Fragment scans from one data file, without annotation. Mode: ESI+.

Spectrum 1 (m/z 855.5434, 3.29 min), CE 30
855.5367, 999 / 849.5355, 176 / 849.8635, 133 / 849.2008, 110 / 850.5314, 83 / 850.7814, 79 / 850.1933, 44 / 851.0384, 42 / 851.2928, 40 / 840.5284, 40 / 843.8644, 39 / 840.8645, 31 / 843.5281, 28 / 820.5150, 27 / 848.8751, 26 / 851.5301, 26 / 834.2816, 25 / 843.7803, 25 / 815.5159, 23 / 844.0259, 23 / 826.5183, 22 / 844.5281, 21 / 827.1920, 20 / 846.0293, 19 / 843.2008, 19 / 844.2840, 19 / 195.1124, 18 / 472.3019, 18

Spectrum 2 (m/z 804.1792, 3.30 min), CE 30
804.1743, 999 / 797.8362, 287 / 798.1725, 220 / 799.2549, 116 / 789.1607, 102 / 792.4987, 94 / 798.5032, 93 / 797.5023, 91 / 798.8381, 77 / 799.7510, 76 / 792.1641, 75 / 788.8235, 72 / 781.4954, 57 / 799.9938, 56 / 782.7383, 52 / 798.9978, 50 / 781.9910, 46 / 760.9843, 43 / 788.4921, 41 / 485.9761, 37 / 782.4948, 37 / 799.5005, 36 / 176.1063, 35 / 526.8290, 35 / 792.8310, 34 / 735.1239, 34 / 190.1217, 33 / 614.3960, 33

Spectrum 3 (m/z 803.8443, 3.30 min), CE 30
803.8400, 999 / 797.8376, 145 / 798.1722, 104 / 797.5002, 72 / 798.9986, 52 / 791.8272, 45 / 792.4974, 41 / 792.1607, 39 / 789.1638, 38 / 799.4992, 37 / 769.4868, 33 / 788.8270, 33 / 798.7538, 32 / 781.7525, 31 / 799.2484, 29 / 782.2516, 29 / 788.4892, 28 / 268.1670, 26 / 795.0093, 25 / 794.5076, 25 / 792.7299, 22 / 190.1223, 21 / 292.9092, 21 / 494.3157, 21 / 577.0312, 20 / 794.7462, 20 / 725.9242, 19 / 782.8107, 19

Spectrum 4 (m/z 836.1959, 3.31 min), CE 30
836.1919, 999 / 830.1888, 179 / 829.8557, 163 / 830.5208, 133 / 821.1749, 59 / 820.8411, 58 / 821.5067, 57 / 824.1780, 46 / 831.7608, 40 / 824.5061, 40 / 830.8427, 40 / 195.1124, 38 / 829.5140, 38 / 825.2588, 33 / 827.4938, 32 / 832.0051, 32 / 815.1630, 29 / 831.2714, 29 / 372.8977, 27 / 498.3151, 26 / 824.8494, 25 / 268.1671, 25 / 827.0024, 24 / 364.2275, 24 / 807.5050, 24 / 335.8765, 22 / 682.4240, 22 / 484.3020, 22

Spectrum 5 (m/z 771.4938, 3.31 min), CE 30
771.4891, 999 / 765.1501, 174 / 765.4859, 138 / 766.4834, 64 / 766.9864, 56 / 766.7336, 54 / 765.8179, 51 / 767.2311, 48 / 756.1420, 46 / 764.8170, 45 / 756.4766, 40 / 425.2763, 32 / 745.2238, 31 / 761.9527, 27 / 759.4772, 26 / 424.9406, 25 / 195.1125, 25 / 762.9651, 25 / 164.1063, 22 / 756.8098, 21 / 416.2680, 21 / 759.8168, 21 / 749.7239, 20 / 760.4771, 19 / 750.4704, 19 / 749.9782, 19 / 767.4809, 19 / 737.1345, 18

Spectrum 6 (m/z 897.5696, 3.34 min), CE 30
897.5602, 999 / 893.9575, 193 / 892.8006, 168 / 893.5521, 141 / 892.5537, 122 / 890.5500, 107 / 893.7617, 105 / 893.0607, 101 / 891.5514, 92 / 891.2234, 80 / 894.1600, 74 / 886.2048, 74 / 891.8924, 56 / 887.1309, 52 / 885.5593, 51 / 807.4943, 49 / 425.7161, 48 / 886.0400, 47 / 886.5531, 47 / 878.6263, 45 / 893.3136, 44 / 860.1309, 44 / 563.1526, 44 / 701.9410, 44 / 372.2094, 43 / 329.1686, 42 / 876.5466, 42 / 726.8713, 42

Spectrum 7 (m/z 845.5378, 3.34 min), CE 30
845.5305, 999 / 840.7720, 145 / 839.1925, 129 / 839.5342, 109 / 841.0231, 105 / 840.5270, 87 / 839.8654, 84 / 838.8643, 67 / 841.5287, 66 / 836.2738, 64 / 833.5231, 54 / 830.5270, 49 / 823.5202, 46 / 836.5228, 44 / 811.1785, 41 / 834.2697, 40 / 836.0273, 39 / 830.1918, 39 / 837.0273, 35 / 819.2667, 33 / 833.8567, 33 / 841.7224, 33 / 835.9113, 32 / 841.2718, 31 / 841.9268, 31 / 833.7758, 29 / 834.5190, 25 / 754.4794, 24

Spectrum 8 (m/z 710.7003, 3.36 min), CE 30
710.6980, 999 / 706.1931, 205 / 706.4432, 191 / 705.9407, 93 / 701.9390, 90 / 706.6964, 69 / 707.4475, 48 / 704.7838, 48 / 704.4490, 48 / 705.1178, 43 / 557.8486, 42 / 701.4352, 40 / 268.1665, 40 / 512.8246, 37 / 502.3151, 35 / 684.6824, 34 / 323.7005, 34 / 536.3395, 33 / 502.0629, 32 / 195.1115, 32 / 689.6903, 30 / 281.1741, 30 / 290.1811, 28 / 372.9010, 27 / 294.1832, 27 / 420.2619, 25 / 242.1527, 25 / 214.9277, 25

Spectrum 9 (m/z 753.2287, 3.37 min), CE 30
753.2214, 999 / 748.7231, 258 / 748.9749, 218 / 748.4728, 208 / 747.4751, 157 / 748.2198, 118 / 744.4712, 82 / 741.9684, 77 / 746.8058, 76 / 743.9661, 71 / 731.7159, 54 / 741.4699, 45 / 747.1450, 41 / 742.2183, 39 / 731.4657, 38 / 743.7191, 38 / 749.4703, 36 / 727.2101, 32 / 495.0680, 29 / 537.6737, 29 / 465.7966, 29 / 746.2704, 26 / 583.3722, 26 / 732.2196, 25 / 706.4451, 24 / 730.7765, 24 / 493.0645, 24 / 281.1733, 22

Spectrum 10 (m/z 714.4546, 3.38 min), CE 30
714.4527, 999 / 709.9482, 282 / 709.6946, 222 / 705.4437, 91 / 710.1960, 85 / 709.4402, 80 / 699.4221, 68 / 710.4355, 66 / 707.7704, 65 / 692.9342, 56 / 708.4438, 55 / 710.6505, 55 / 505.5668, 52 / 705.6910, 51 / 702.4360, 48 / 708.1086, 45 / 433.8937, 44 / 439.0091, 43 / 351.7333, 41

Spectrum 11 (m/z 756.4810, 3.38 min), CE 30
756.4777, 999 / 751.7236, 142 / 751.9766, 139 / 752.2286, 95 / 750.4712, 75 / 751.4724, 73 / 750.8051, 67 / 747.4725, 57 / 750.1380, 43 / 745.2180, 36 / 745.4725, 33 / 753.0779, 31 / 747.2205, 29 / 735.2146, 24 / 751.1403, 24 / 268.1673, 22 / 752.4761, 21 / 281.1745, 20 / 582.1191, 20 / 709.4517, 20 / 751.2224, 20 / 646.4110, 19 / 752.8724, 19 / 752.6786, 19 / 336.7086, 16 / 496.8181, 16 / 334.2138, 16 / 255.1584, 14

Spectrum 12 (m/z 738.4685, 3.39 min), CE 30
738.4642, 999 / 734.2108, 149 / 733.9622, 125 / 733.7100, 96 / 729.9574, 56 / 734.4648, 55 / 733.4622, 43 / 732.7968, 43 / 732.4587, 41 / 729.4494, 40 / 564.3546, 35 / 732.1330, 30 / 727.1960, 30 / 729.7037, 28 / 717.2000, 26 / 734.8624, 23 / 708.1971, 23 / 726.7114, 23 / 412.2555, 21 / 735.0692, 20 / 474.2957, 20 / 723.4595, 20 / 372.8993, 19 / 726.9560, 18 / 712.7000, 18 / 721.4521, 18 / 467.7902, 18 / 728.9469, 17

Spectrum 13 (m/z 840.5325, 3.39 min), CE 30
840.5261, 999 / 835.5251, 252 / 835.7751, 187 / 836.0259, 176 / 836.2695, 97 / 836.5219, 89 / 834.8596, 78 / 834.5229, 77 / 835.2772, 66 / 831.0203, 59 / 834.1910, 50 / 831.5242, 49 / 818.5062, 45 / 831.2715, 44 / 809.7658, 44 / 828.7671, 43 / 829.5196, 43 / 819.2607, 39 / 810.0176, 34 / 835.1943, 34 / 831.7739, 33 / 818.7729, 31 / 819.0222, 30 / 814.7676, 29 / 814.2587, 29 / 806.1699, 28 / 828.8500, 28 / 819.4999, 27

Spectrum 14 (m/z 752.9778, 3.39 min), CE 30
752.9749, 999 / 748.4711, 252 / 748.7218, 163 / 743.9708, 95 / 746.8082, 94 / 748.2226, 90 / 747.9722, 88 / 747.1382, 59 / 746.4772, 53 / 744.2175, 46 / 744.4670, 42 / 743.4716, 41 / 737.4561, 34 / 740.7986, 32 / 731.9604, 32 / 727.2094, 27 / 731.4618, 26 / 642.1550, 25 / 738.4717, 22 / 748.9728, 22 / 741.7111, 22 / 223.1434, 20 / 616.7239, 20 / 722.4625, 20 / 709.9516, 19 / 268.1673, 19 / 323.7010, 19 / 585.1265, 19

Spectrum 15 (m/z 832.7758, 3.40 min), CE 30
832.7706, 999 / 828.2696, 206 / 828.5196, 145 / 828.0199, 136 / 826.5295, 126 / 826.8560, 100 / 827.7657, 85 / 821.5122, 81 / 821.7643, 69 / 823.5241, 45 / 820.8579, 45 / 828.7693, 44 / 826.1910, 43 / 811.5119, 36 / 802.7475, 35 / 817.5105, 34 / 821.2604, 34 / 807.0068, 34 / 743.2190, 34 / 268.1684, 31 / 820.1876, 30 / 573.1115, 29 / 827.5125, 29 / 574.8616, 28 / 547.3445, 28 / 455.2918, 28 / 658.1680, 28 / 401.2550, 27

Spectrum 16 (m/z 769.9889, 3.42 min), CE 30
769.9841, 999 / 765.4792, 203 / 765.7303, 137 / 764.9808, 127 / 765.2323, 120 / 760.9751, 107 / 761.4770, 90 / 761.2303, 67 / 765.9834, 63 / 764.1473, 48 / 739.7122, 43 / 748.4794, 33 / 760.4702, 33 / 765.8965, 33 / 420.2684, 31 / 766.0754, 29 / 760.7255, 29 / 763.8074, 29 / 763.4700, 28 / 754.4749, 25 / 766.2879, 24 / 758.4760, 23 / 552.3513, 22 / 565.8590, 22 / 740.2169, 22 / 739.9656, 20 / 748.9788, 20 / 740.7994, 20

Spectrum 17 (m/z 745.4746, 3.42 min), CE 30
745.4700, 999 / 740.9693, 165 / 740.7187, 153 / 741.2137, 101 / 736.9661, 64 / 736.4632, 52 / 741.4673, 49 / 739.8106, 45 / 715.4523, 43 / 740.4504, 41 / 739.1259, 40 / 741.8690, 33 / 545.3416, 33 / 735.9528, 30 / 738.8025, 30 / 738.2588, 28 / 702.4350, 27 / 732.7988, 27 / 730.4534, 27 / 741.6535, 25 / 528.3213, 24 / 736.2157, 24 / 400.9022, 23 / 485.5607, 22 / 724.2046, 22 / 381.2390, 22 / 275.1767, 21 / 450.2817, 21

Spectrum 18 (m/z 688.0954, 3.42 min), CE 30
688.0971, 999 / 682.0912, 307 / 682.4265, 302 / 681.7584, 211 / 659.4062, 127 / 676.4261, 89 / 659.7391, 86 / 190.1220, 72 / 195.1134, 70 / 409.9225, 62 / 683.4269, 57 / 355.7178, 56 / 327.2039, 54 / 672.7476, 51 / 563.0168, 48 / 157.0993, 48 / 164.1070, 48 / 154.0857, 47 / 156.1021, 47 / 587.6979, 45 / 364.2255, 43 / 261.1589, 43 / 639.5225, 41 / 198.9158, 38 / 295.8475, 36

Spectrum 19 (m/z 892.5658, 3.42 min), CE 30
892.5601, 999 / 887.5565, 202 / 886.2235, 160 / 886.5583, 137 / 887.8056, 134 / 886.8892, 128 / 888.0557, 116 / 888.3031, 90 / 887.3096, 62 / 881.0424, 55 / 885.8931, 52 / 888.5566, 50 / 883.0526, 42 / 880.5573, 34 / 888.9525, 30 / 871.0460, 29 / 871.3034, 29 / 866.7962, 27 / 877.5533, 27 / 883.3104, 26 / 889.1417, 25 / 881.3020, 25 / 876.8807, 25 / 870.7988, 25 / 887.2224, 24 / 883.5668, 22 / 876.5545, 22 / 884.0478, 22

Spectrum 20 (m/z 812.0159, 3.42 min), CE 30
812.0107, 999 / 807.5078, 307 / 807.2583, 176 / 807.7610, 111 / 800.4996, 95 / 807.0063, 94 / 790.5057, 65 / 808.0062, 59 / 805.5017, 58 / 790.2456, 53 / 803.0087, 53 / 794.4972, 52 / 808.5134, 46 / 805.8378, 44 / 799.8224, 44 / 802.7565, 42 / 808.3103, 41 / 803.5113, 39 / 760.4792, 38 / 803.2524, 37 / 807.8959, 37 / 791.0045, 32 / 794.9050, 31 / 268.1670, 31 / 808.1124, 30 / 620.5189, 30 / 786.7520, 29 / 524.3389, 29

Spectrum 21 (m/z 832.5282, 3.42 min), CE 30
832.5245, 999 / 828.2660, 129 / 828.0176, 108 / 827.7686, 97 / 827.5197, 88 / 826.1944, 88 / 826.5236, 87 / 823.5151, 77 / 826.8559, 60 / 817.5195, 48 / 825.8510, 46 / 828.5156, 41 / 829.1196, 32 / 810.5175, 32 / 820.7617, 30 / 817.1819, 30 / 821.0136, 29 / 823.0119, 28 / 823.2670, 25 / 811.5136, 25 / 814.9095, 24 / 579.3676, 24 / 821.5139, 24 / 824.0178, 23 / 806.7620, 22 / 820.5261, 22 / 809.5030, 22 / 717.1993, 22

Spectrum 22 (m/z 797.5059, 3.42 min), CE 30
797.5004, 999 / 792.9968, 150 / 792.7441, 98 / 793.2395, 84 / 793.4927, 74 / 792.4950, 62 / 788.4895, 39 / 788.7411, 38 / 788.9958, 37 / 786.2424, 30 / 793.7003, 30 / 767.4806, 29 / 776.4841, 28 / 791.4951, 28 / 786.4904, 25 / 775.9886, 23 / 791.8331, 23 / 780.4934, 19 / 783.7468, 18 / 475.8006, 17 / 746.2136, 17 / 616.8856, 17 / 745.4655, 16 / 776.6860, 16 / 774.9792, 16 / 571.8573, 16 / 360.2280, 15 / 790.2983, 15

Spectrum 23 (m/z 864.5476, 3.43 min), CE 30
864.5416, 999 / 860.0400, 215 / 859.7895, 185 / 859.5395, 185 / 858.5390, 65 / 859.2831, 59 / 855.5355, 51 / 853.0376, 48 / 858.2136, 47 / 855.0334, 44 / 860.5339, 40 / 853.2845, 36 / 860.2865, 36 / 843.0314, 36 / 858.8801, 34 / 842.5253, 27 / 860.7344, 24 / 268.1668, 24 / 843.2826, 24 / 853.5315, 23 / 852.7856, 23 / 834.2689, 22 / 838.5353, 22 / 842.7792, 21 / 838.7722, 21 / 855.2836, 21 / 544.3462, 20 / 855.7800, 20

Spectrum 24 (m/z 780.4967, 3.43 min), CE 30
780.4929, 999 / 776.2350, 164 / 776.4861, 146 / 775.9869, 143 / 775.7385, 121 / 774.4942, 105 / 775.4882, 88 / 774.8192, 69 / 776.6862, 58 / 771.4879, 46 / 776.8881, 43 / 777.0908, 42 / 765.4789, 39 / 777.2879, 36 / 750.4709, 32 / 773.0784, 28 / 775.1624, 27 / 774.1621, 26 / 758.7252, 25 / 765.1539, 24 / 771.2283, 24 / 756.9787, 24 / 768.9752, 24 / 649.0710, 22 / 733.4596, 22 / 764.8177, 21 / 298.9551, 21 / 297.7925, 19

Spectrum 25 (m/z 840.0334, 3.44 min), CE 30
840.0292, 999 / 835.2755, 330 / 835.0196, 220 / 835.7807, 208 / 835.5233, 159 / 836.0197, 111 / 836.5221, 93 / 831.5153, 81 / 818.5064, 76 / 834.5172, 76 / 833.8538, 69 / 819.5042, 53 / 831.2704, 52 / 833.5198, 51 / 836.7270, 51 / 830.7721, 50 / 818.2726, 50 / 698.9274, 46 / 378.2368, 44 / 745.7177, 43 / 447.0825, 43 / 331.2033, 41 / 611.3846, 41 / 835.9247, 41 / 455.7187, 39 / 823.7532, 37 / 654.4134, 37 / 822.3188, 37

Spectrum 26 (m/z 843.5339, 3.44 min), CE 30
843.5303, 999 / 838.7786, 159 / 839.0256, 126 / 838.5229, 79 / 834.5292, 53 / 837.5190, 53 / 837.1881, 51 / 839.2798, 48 / 834.2761, 44 / 834.0238, 42 / 839.9245, 41 / 832.0284, 38 / 822.5125, 31 / 839.7222, 29 / 834.7795, 27 / 555.8542, 26 / 826.3075, 25 / 268.1675, 24 / 822.2491, 23 / 812.5193, 22 / 839.5259, 22 / 838.2758, 22 / 796.5072, 22 / 800.2518, 21 / 840.3285, 21 / 815.1631, 21 / 840.5247, 20 / 730.6492, 20

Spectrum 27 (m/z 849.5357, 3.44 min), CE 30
849.5304, 999 / 844.7755, 138 / 845.0280, 72 / 845.2706, 66 / 844.5306, 58 / 836.5207, 38 / 845.9279, 37 / 827.7633, 36 / 819.5085, 35 / 843.1988, 28 / 824.0121, 27 / 843.5212, 27 / 828.0153, 27 / 845.5237, 25 / 838.2707, 25 / 840.0168, 24 / 840.7855, 24 / 843.8569, 23 / 842.8597, 22 / 838.0302, 20 / 841.0257, 20 / 827.5371, 19 / 837.5105, 19 / 846.3270, 19 / 287.1750, 18 / 457.7974, 17 / 835.5257, 17 / 436.4589, 16

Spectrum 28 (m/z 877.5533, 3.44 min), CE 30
877.5477, 999 / 873.0482, 128 / 872.7930, 121 / 872.5449, 91 / 868.5418, 87 / 868.7892, 67 / 873.2839, 65 / 873.5414, 62 / 871.5387, 54 / 871.8793, 38 / 868.2918, 38 / 873.9431, 32 / 874.3508, 32 / 868.0413, 27 / 851.7787, 24 / 852.0293, 22 / 873.7456, 21 / 856.0341, 21 / 872.2175, 20 / 870.8745, 19 / 623.8876, 19 / 856.5360, 18 / 847.5316, 17 / 856.2852, 17 / 591.8699, 17 / 557.5975, 16 / 851.0240, 16 / 851.5362, 16

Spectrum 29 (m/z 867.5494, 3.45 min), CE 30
867.5436, 999 / 863.0409, 192 / 863.2783, 152 / 862.7870, 151 / 863.5461, 118 / 863.7448, 97 / 862.5413, 95 / 863.9337, 70 / 855.7853, 65 / 858.7886, 61 / 861.8741, 55 / 858.5359, 54 / 856.0385, 54 / 841.0201, 52 / 864.1440, 48 / 858.2911, 47 / 850.0303, 41 / 850.5289, 39 / 415.7629, 36 / 820.2640, 36 / 268.1673, 34 / 856.2881, 33 / 645.6569, 32 / 841.7643, 32 / 597.3740, 31 / 642.4029, 31 / 726.7051, 30 / 863.1352, 30

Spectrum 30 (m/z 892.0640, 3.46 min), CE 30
892.0569, 999 / 887.3029, 316 / 887.5528, 291 / 887.0524, 234 / 887.8140, 165 / 885.8901, 149 / 883.0462, 117 / 886.2181, 116 / 886.8113, 99 / 885.5588, 96 / 888.3487, 85 / 882.5480, 85 / 888.7440, 72 / 887.9451, 66 / 870.5425, 66 / 876.5403, 64 / 888.1552, 61 / 879.8871, 52 / 886.5521, 51 / 880.7972, 49 / 880.5444, 49 / 866.2805, 45 / 870.2880, 43 / 888.0477, 40 / 889.0468, 40 / 574.3587, 36 / 883.5487, 36 / 866.0414, 35

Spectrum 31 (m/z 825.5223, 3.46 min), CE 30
825.5179, 999 / 820.7642, 130 / 821.0116, 93 / 821.5115, 84 / 821.2551, 77 / 820.5157, 59 / 816.5104, 58 / 821.7155, 48 / 822.1140, 45 / 808.5071, 32 / 821.9200, 28 / 816.7558, 27 / 819.1747, 27 / 820.2679, 25 / 818.8457, 24 / 816.0051, 24 / 817.0128, 22 / 814.2604, 22 / 819.5152, 20 / 819.8395, 20 / 811.5076, 19 / 804.2550, 19 / 567.6071, 18 / 806.4960, 18 / 811.2589, 18 / 803.9933, 16 / 816.2491, 15 / 817.5146, 15

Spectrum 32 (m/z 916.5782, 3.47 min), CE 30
916.5708, 999 / 911.8201, 204 / 912.0691, 184 / 911.5702, 130 / 910.5661, 115 / 910.2313, 101 / 912.3079, 98 / 911.3232, 68 / 907.5728, 61 / 905.5679, 60 / 905.0648, 54 / 912.5677, 47 / 904.8087, 46 / 910.9029, 44 / 899.5619, 37 / 909.9098, 35 / 890.5502, 35 / 913.1712, 34 / 901.5634, 31 / 907.0646, 31 / 895.0643, 30 / 912.1633, 29 / 905.3264, 28 / 904.9019, 28 / 912.7756, 27 / 887.5491, 27 / 658.4136, 26 / 894.5643, 25

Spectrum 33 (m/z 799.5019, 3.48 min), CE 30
799.4967, 999 / 793.1615, 136 / 793.4961, 116 / 794.7443, 93 / 793.8300, 81 / 794.5010, 56 / 794.9936, 51 / 787.4918, 46 / 796.0948, 40 / 446.9454, 39 / 795.2391, 36 / 777.4919, 34 / 770.4731, 34 / 792.8244, 32 / 787.1530, 30 / 795.7057, 27 / 795.9001, 24 / 794.2510, 23 / 770.8087, 22 / 789.9944, 21 / 281.1743, 21 / 777.7463, 20 / 522.6543, 20 / 768.7358, 20 / 784.4974, 20 / 714.4450, 19 / 787.9918, 18 / 295.8473, 18

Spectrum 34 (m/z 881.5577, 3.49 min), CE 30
881.5492, 999 / 876.8008, 205 / 876.5541, 175 / 877.0507, 147 / 877.5454, 143 / 877.9429, 108 / 877.3427, 92 / 872.5449, 90 / 872.2991, 82 / 860.0377, 74 / 877.7416, 65 / 878.1475, 63 / 876.3067, 59 / 860.2963, 58 / 859.5377, 56 / 870.0444, 51 / 875.8832, 48 / 871.9360, 45 / 878.0471, 44 / 855.5389, 40 / 869.3460, 39 / 860.5488, 38 / 866.5399, 37 / 872.0256, 36 / 852.8698, 36 / 875.2142, 32 / 864.7401, 31 / 868.5508, 31

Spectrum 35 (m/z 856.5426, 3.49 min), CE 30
856.5379, 999 / 852.0388, 113 / 850.2048, 94 / 852.5341, 83 / 851.7816, 81 / 851.5292, 74 / 852.7264, 67 / 847.5261, 55 / 849.8667, 53 / 852.9370, 52 / 852.2930, 51 / 850.5301, 45 / 853.1335, 45 / 845.0253, 43 / 844.7753, 41 / 839.1277, 36 / 847.0273, 34 / 848.0288, 34 / 845.2770, 33 / 841.5289, 32 / 845.5215, 31 / 830.2620, 30 / 844.5328, 28 / 839.5248, 24 / 847.1224, 24 / 851.2855, 24 / 846.9371, 24 / 834.7750, 22

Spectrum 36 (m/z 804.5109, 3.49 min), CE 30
804.5059, 999 / 800.2492, 135 / 799.7550, 133 / 798.8320, 129 / 798.5033, 117 / 800.0032, 105 / 798.1679, 91 / 800.5000, 82 / 792.1646, 62 / 799.4995, 61 / 800.8995, 48 / 797.8328, 47 / 795.4998, 42 / 800.7065, 37 / 792.9963, 34 / 792.8313, 33 / 796.0001, 33 / 786.8964, 30 / 792.4996, 29 / 778.7400, 29 / 793.2407, 29 / 793.4941, 27 / 336.7072, 23 / 757.4656, 21 / 783.2457, 21 / 801.1031, 21 / 741.4619, 20 / 796.2452, 20

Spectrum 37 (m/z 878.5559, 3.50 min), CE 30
878.5499, 999 / 873.7989, 160 / 873.5479, 122 / 872.5414, 105 / 874.2866, 100 / 872.8798, 92 / 874.0448, 91 / 874.9424, 78 / 872.2062, 78 / 874.5479, 65 / 874.7472, 60 / 871.8833, 56 / 873.2988, 50 / 869.0475, 46 / 866.2117, 45 / 849.8663, 43 / 869.2892, 39 / 869.5398, 39 / 866.8813, 38 / 873.2120, 38 / 848.0341, 38 / 866.7942, 37 / 861.3291, 33 / 875.1415, 32 / 386.2418, 31 / 860.7436, 30 / 875.3535, 29 / 867.5413, 29

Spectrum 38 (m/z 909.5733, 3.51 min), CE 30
909.5652, 999 / 905.0654, 154 / 905.3068, 151 / 905.5638, 140 / 904.8163, 139 / 904.5643, 111 / 903.5643, 72 / 900.0611, 67 / 905.9686, 63 / 900.5622, 61 / 900.1523, 60 / 900.8133, 59 / 883.3030, 55 / 888.0529, 52 / 903.2288, 49 / 883.5657, 47 / 898.0536, 46 / 897.8063, 43 / 904.3196, 42 / 898.5500, 42 / 903.8890, 35 / 888.3102, 34 / 906.1608, 30 / 901.5621, 29 / 900.3151, 29 / 901.0637, 28 / 906.7161, 28 / 881.5485, 27

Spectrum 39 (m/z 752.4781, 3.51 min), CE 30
752.4731, 999 / 746.4666, 159 / 747.9746, 141 / 748.2188, 101 / 748.4739, 71 / 748.8725, 67 / 747.7219, 62 / 746.8016, 58 / 746.1357, 54 / 747.4722, 54 / 745.4672, 45 / 718.1126, 43 / 749.6299, 31 / 638.7319, 30 / 661.4131, 30 / 405.8925, 28 / 281.1743, 28 / 343.2282, 27 / 595.9913, 25 / 477.7983, 24 / 367.4408, 23 / 424.2627, 23 / 264.8289, 22

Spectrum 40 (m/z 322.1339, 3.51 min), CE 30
322.1341, 999 / 80.5320, 12 / 296.1105, 6 / 257.8873, 6

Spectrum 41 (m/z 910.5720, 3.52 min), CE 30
910.5652, 999 / 905.8201, 146 / 904.2273, 144 / 904.5610, 99 / 906.7644, 79 / 906.3259, 79 / 906.9687, 74 / 906.0618, 74 / 905.5627, 59 / 903.8935, 49 / 899.5580, 46 / 907.0708, 43 / 893.3531, 42 / 895.5551, 41 / 904.8972, 35 / 906.5744, 30 / 877.5247, 25 / 903.1401, 25 / 837.5302, 25 / 888.8032, 25 / 899.0594, 24 / 731.4565, 24 / 884.5511, 24 / 907.3694, 24 / 899.3052, 24 / 885.7558, 23 / 889.0715, 23 / 858.5502, 22

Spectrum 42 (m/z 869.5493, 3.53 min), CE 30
869.5450, 999 / 865.0364, 144 / 863.5441, 138 / 864.5345, 130 / 865.9384, 126 / 865.5377, 112 / 864.7922, 110 / 865.2864, 94 / 860.5350, 88 / 866.1402, 86 / 863.8737, 81 / 862.1365, 71 / 865.7380, 70 / 860.7873, 68 / 866.3344, 57 / 853.7805, 57 / 840.5299, 57 / 845.3267, 55 / 858.5291, 54 / 852.7275, 53 / 840.8650, 51 / 862.7380, 50 / 501.5559, 41 / 675.0222, 41 / 843.5333, 41 / 838.7175, 38 / 599.6334, 36 / 578.7256, 35

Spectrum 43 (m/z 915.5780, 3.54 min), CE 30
915.5701, 999 / 909.5631, 134 / 911.0699, 114 / 910.5632, 106 / 910.8151, 95 / 909.2319, 93 / 903.2356, 71 / 908.9008, 69 / 906.5618, 64 / 911.9714, 61 / 911.5602, 60 / 909.8983, 51 / 903.5639, 49 / 911.7693, 45 / 911.3294, 42 / 902.8968, 38 / 897.5614, 38 / 911.1691, 30 / 898.1671, 28 / 885.0460, 27 / 894.5562, 25 / 894.3131, 25 / 889.5553, 24 / 897.7684, 24 / 903.8941, 23 / 904.5685, 23 / 898.5657, 23 / 894.0527, 22

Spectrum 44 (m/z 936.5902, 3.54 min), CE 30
936.5791, 999 / 932.5791, 208 / 932.7788, 169 / 931.5758, 135 / 932.9720, 135 / 932.3323, 115 / 927.5735, 110 / 932.0736, 105 / 931.8256, 102 / 932.1708, 94 / 919.3707, 77 / 914.5624, 76 / 933.1715, 75 / 926.9604, 70 / 927.3272, 68 / 928.5683, 53 / 926.0404, 53 / 906.5513, 50 / 626.3882, 48 / 933.9072, 47 / 919.1449, 46 / 930.2443, 46 / 534.7167, 43 / 923.9643, 43 / 894.9552, 42 / 749.2145, 42 / 924.5645, 41 / 706.2734, 41

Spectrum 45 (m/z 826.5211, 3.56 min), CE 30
826.5165, 999 / 821.5116, 276 / 822.0160, 164 / 820.1754, 114 / 820.5103, 105 / 821.7672, 105 / 792.1613, 81 / 817.0107, 76 / 814.4993, 73 / 822.2643, 67 / 821.2619, 66 / 805.0121, 59 / 822.9104, 59 / 814.7643, 53 / 804.5083, 53 / 792.4943, 50 / 822.5089, 48 / 823.3296, 47 / 401.2513, 42 / 650.0717, 42 / 817.5151, 42 / 822.7111, 41 / 625.3919, 40 / 268.1674, 40 / 809.1187, 37 / 527.3287, 37 / 736.4670, 36 / 523.9257, 34

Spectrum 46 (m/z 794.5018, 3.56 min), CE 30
794.4972, 999 / 789.7429, 126 / 789.4869, 123 / 789.9923, 120 / 790.2475, 72 / 790.4985, 71 / 790.8944, 64 / 788.1601, 58 / 784.9898, 56 / 785.4879, 47 / 768.7326, 42 / 772.9817, 42 / 619.8832, 35 / 591.8707, 32 / 709.4276, 32 / 791.0898, 24 / 777.4922, 24 / 768.4846, 23 / 475.2981, 23 / 787.8257, 22 / 747.4622, 22 / 776.8241, 21 / 790.6927, 21 / 585.3649, 21 / 791.4977, 21 / 788.8253, 20 / 787.6829, 20 / 761.4664, 19

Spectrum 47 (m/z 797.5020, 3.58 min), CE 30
797.4951, 999 / 792.9915, 254 / 793.2401, 248 / 793.4981, 181 / 792.7416, 95 / 788.4836, 94 / 791.8226, 63 / 609.9773, 54 / 767.2263, 48 / 794.6534, 47 / 782.4874, 47 / 445.0888, 46 / 531.0816, 46 / 378.2405, 45 / 343.7148, 44 / 232.9961, 40 / 605.6260, 39 / 793.1638, 39 / 768.4783, 39 / 581.3567, 38 / 281.1749, 36 / 340.2085, 36 / 772.3198, 36 / 709.5750, 35

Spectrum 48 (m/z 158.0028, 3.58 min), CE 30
125.0021, 999 / 97.0076, 297 / 106.9918, 180 / 78.9973, 85 / 134.9719, 42 / 148.0177, 25 / 75.9356, 24 / 116.9615, 15 / 55.9348, 11 / 143.0121, 11

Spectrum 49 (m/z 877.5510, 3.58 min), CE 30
877.5449, 999 / 872.7942, 216 / 873.0446, 128 / 873.2764, 87 / 868.5372, 85 / 872.5397, 60 / 873.5480, 55 / 874.1397, 45 / 871.5373, 45 / 871.2032, 41 / 855.7882, 38 / 856.5402, 32 / 859.9345, 31 / 856.2810, 30 / 873.9384, 29 / 873.7449, 26 / 268.1681, 24 / 330.7075, 23 / 644.4058, 23 / 537.3332, 23 / 558.8516, 23 / 521.3294, 22 / 378.8983, 22 / 448.2733, 22 / 344.8666, 21 / 297.3495, 21 / 620.3771, 20 / 361.0139, 20

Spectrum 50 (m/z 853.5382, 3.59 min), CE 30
853.5322, 999 / 849.0321, 185 / 848.7779, 175 / 849.2693, 109 / 849.5298, 107 / 850.1287, 107 / 844.5203, 79 / 850.3342, 75 / 848.5309, 70 / 847.5256, 61 / 844.0270, 57 / 831.2668, 44 / 836.3243, 43 / 831.7729, 43 / 844.2700, 42 / 827.5164, 41 / 644.4000, 39 / 848.2824, 38 / 849.9337, 38 / 843.9316, 37 / 737.9582, 35 / 832.2650, 32 / 832.0208, 30 / 505.8185, 30 / 823.0163, 30 / 845.9312, 30 / 589.1219, 29 / 593.3684, 29

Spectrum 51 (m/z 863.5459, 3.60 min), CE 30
863.5403, 999 / 858.5275, 117 / 857.2026, 98 / 860.1401, 90 / 858.7792, 78 / 859.2911, 65 / 859.0393, 60 / 859.5344, 53 / 828.8484, 50 / 837.2761, 46 / 857.5358, 45 / 852.5164, 42 / 860.0444, 40 / 854.5469, 39 / 842.5146, 38 / 837.5168, 36 / 833.5156, 36 / 851.5384, 35 / 860.3412, 35 / 855.9343, 34 / 386.2419, 33 / 633.5921, 26 / 541.3463, 26 / 471.2959, 25 / 611.3774, 25 / 812.0032, 25 / 789.1606, 25 / 748.0771, 23
